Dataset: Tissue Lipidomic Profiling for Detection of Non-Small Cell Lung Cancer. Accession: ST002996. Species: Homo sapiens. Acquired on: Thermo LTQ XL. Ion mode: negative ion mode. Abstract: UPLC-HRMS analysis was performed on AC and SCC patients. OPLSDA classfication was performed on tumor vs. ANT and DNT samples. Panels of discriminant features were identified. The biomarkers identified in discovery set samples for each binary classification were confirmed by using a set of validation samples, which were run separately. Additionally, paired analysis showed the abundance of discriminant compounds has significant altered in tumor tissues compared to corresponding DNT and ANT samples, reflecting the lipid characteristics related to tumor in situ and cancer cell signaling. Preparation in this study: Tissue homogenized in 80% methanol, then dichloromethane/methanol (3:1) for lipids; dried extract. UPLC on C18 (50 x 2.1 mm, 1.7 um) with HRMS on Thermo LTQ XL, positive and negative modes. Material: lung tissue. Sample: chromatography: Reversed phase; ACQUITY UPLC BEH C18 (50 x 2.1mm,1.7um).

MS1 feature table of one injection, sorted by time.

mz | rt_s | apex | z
896.3706 | 322 | 2.5e5 | -
177.8590 | 322 | 2.4e5 | -
869.4283 | 322 | 2.1e5 | -
160.0141 | 322 | 2.0e5 | -
161.0346 | 322 | 2.0e5 | -
421.2268 | 322 | 1.4e5 | -
109.9982 | 322 | 1.3e5 | -
867.5218 | 323 | 3.2e5 | -
715.4760 | 323 | 2.8e5 | -
931.5373 | 323 | 2.8e5 | -
290.0688 | 323 | 2.5e5 | -
949.3937 | 323 | 1.8e5 | -
120.0190 | 323 | 1.5e5 | -
381.0845 | 325 | 1.1e6 | -
943.5194 | 325 | 6.3e5 | -
894.5057 | 325 | 3.7e5 | -
209.0462 | 325 | 2.5e5 | -
216.0125 | 325 | 2.0e5 | -
185.0459 | 325 | 1.6e5 | -
229.9368 | 325 | 1.4e5 | -
958.5621 | 325 | 1.4e5 | -
131.0349 | 325 | 1.2e5 | -
130.0214 | 325 | 1.0e5 | -
1137.6355 | 326 | 5.8e5 | 1
969.5346 | 326 | 4.6e5 | -
792.5178 | 326 | 3.0e5 | -
138.9694 | 326 | 1.7e5 | -
159.0300 | 326 | 1.5e5 | -
198.0301 | 326 | 1.2e5 | -
222.0415 | 326 | 1.1e5 | -
921.3843 | 327 | 2.3e5 | 1
985.5842 | 327 | 2.2e5 | -
191.0096 | 327 | 2.0e5 | -
973.4011 | 327 | 2.0e5 | -
972.4013 | 327 | 1.6e5 | -
194.0463 | 327 | 1.3e5 | -
712.4924 | 328 | 4.3e5 | 1
147.0188 | 328 | 2.2e5 | -
957.5536 | 328 | 1.9e5 | -
642.4870 | 328 | 1.9e5 | -
975.4035 | 328 | 1.5e5 | -
163.0139 | 328 | 1.4e5 | -
1172.7508 | 328 | 1.2e5 | -
473.2825 | 328 | 8.5e4 | -
762.5056 | 329 | 1.2e6 | 1
678.3972 | 329 | 3.6e5 | 1
103.0386 | 329 | 1.8e5 | -
324.0827 | 329 | 1.5e5 | -
863.5474 | 329 | 1.4e5 | -
971.4005 | 329 | 1.4e5 | -
586.4603 | 329 | 1.4e5 | -
196.9753 | 329 | 1.4e5 | -
967.4001 | 329 | 1.3e5 | -
971.5416 | 329 | 1.3e5 | -
118.0397 | 329 | 1.0e5 | -
597.4933 | 329 | 1.0e5 | -
873.4133 | 329 | 1.0e5 | -
895.5400 | 329 | 8.7e4 | -
150.0297 | 329 | 8.0e4 | -
148.0505 | 331 | 2.0e5 | -
844.5692 | 331 | 7.7e4 | -
260.9831 | 331 | 7.6e4 | -
135.0301 | 332 | 1.2e6 | -
763.5617 | 332 | 9.2e5 | -
190.0138 | 332 | 4.0e5 | -
845.4286 | 332 | 1.6e5 | 1
165.0189 | 332 | 1.5e5 | -
838.5619 | 332 | 1.2e5 | -
161.0094 | 332 | 1.2e5 | -
162.9813 | 332 | 1.1e5 | -
101.0230 | 332 | 1.0e5 | -
148.0426 | 332 | 9.7e4 | -
166.0400 | 332 | 7.8e4 | -
193.0346 | 332 | 7.0e4 | -
862.5435 | 334 | 5.9e5 | -
144.0443 | 334 | 4.2e5 | -
1173.7626 | 334 | 2.6e5 | 1
737.4962 | 334 | 1.8e5 | -
156.0556 | 334 | 1.2e5 | -
159.0189 | 334 | 1.1e5 | -
174.0300 | 334 | 1.0e5 | -
104.0339 | 334 | 8.7e4 | -
139.0137 | 334 | 8.0e4 | -
188.0456 | 334 | 7.8e4 | -
236.0572 | 334 | 7.6e4 | -
923.3853 | 335 | 3.3e5 | 1
209.0660 | 335 | 1.2e5 | -
116.0339 | 335 | 1.1e5 | -
177.0296 | 335 | 9.3e4 | -
199.0252 | 335 | 8.2e4 | -
367.2643 | 335 | 8.1e4 | -
118.9912 | 335 | 7.6e4 | -
149.0233 | 335 | 7.6e4 | -
1087.6200 | 336 | 7.7e5 | 1
919.5192 | 336 | 5.4e5 | 1
764.5652 | 336 | 4.5e5 | -
134.0347 | 336 | 1.9e5 | -
919.3864 | 336 | 1.2e5 | -
362.7145 | 336 | 1.1e5 | -
206.9720 | 336 | 1.1e5 | -
